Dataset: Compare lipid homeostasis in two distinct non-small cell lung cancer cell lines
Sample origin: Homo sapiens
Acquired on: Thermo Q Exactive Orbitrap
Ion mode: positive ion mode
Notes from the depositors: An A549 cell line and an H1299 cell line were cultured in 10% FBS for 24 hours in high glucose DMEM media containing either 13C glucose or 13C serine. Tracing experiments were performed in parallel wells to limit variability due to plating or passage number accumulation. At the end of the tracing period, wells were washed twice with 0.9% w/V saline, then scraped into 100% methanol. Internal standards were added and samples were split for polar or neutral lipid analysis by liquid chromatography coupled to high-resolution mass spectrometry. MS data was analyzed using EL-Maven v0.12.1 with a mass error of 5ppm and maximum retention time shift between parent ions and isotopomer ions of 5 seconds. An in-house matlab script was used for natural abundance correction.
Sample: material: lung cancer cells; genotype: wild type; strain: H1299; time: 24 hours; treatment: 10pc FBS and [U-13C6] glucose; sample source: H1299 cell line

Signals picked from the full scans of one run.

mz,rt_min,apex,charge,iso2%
799.626,13.16,1.4e7,1,26
789.593,13.16,9.2e6,-,-
788.590,13.16,9.0e6,-,-
690.543,13.16,7.0e6,1,14
698.570,13.16,3.4e6,1,79
722.512,13.17,1.3e7,1,12
740.523,13.20,5.0e7,1,12
743.533,13.20,9.3e6,1,18
752.563,13.20,4.2e6,-,-
753.567,13.20,4.1e6,1,56
750.557,13.20,3.4e6,-,-
751.560,13.20,3.4e6,-,-
832.585,13.22,6.7e7,1,23
847.635,13.22,5.6e6,1,61
846.632,13.22,4.6e6,-,-
843.622,13.22,4.4e6,-,-
842.619,13.22,3.6e6,-,-
703.596,13.22,3.4e6,-,-
835.595,13.23,5.1e7,1,30
845.629,13.23,5.3e6,-,-
844.625,13.23,4.7e6,-,-
692.559,13.24,7.8e6,1,13
705.603,13.24,3.3e6,1,66
790.539,13.27,2.2e7,1,19
793.549,13.27,9.7e6,1,32
757.607,13.27,1.5e7,-,-
758.609,13.27,1.5e7,-,-
763.626,13.27,6.4e6,1,32
752.590,13.27,5.0e6,-,-
808.585,13.28,1.2e8,1,25
811.595,13.28,1.0e8,1,31
746.570,13.28,8.7e7,1,18
749.580,13.28,4.1e7,1,13
821.629,13.28,1.6e7,1,93
759.613,13.28,1.6e7,1,79
756.603,13.28,1.4e7,-,-
819.622,13.28,1.3e7,-,-
820.625,13.28,1.2e7,-,-
755.600,13.28,1.1e7,-,-
818.619,13.28,1.0e7,-,-
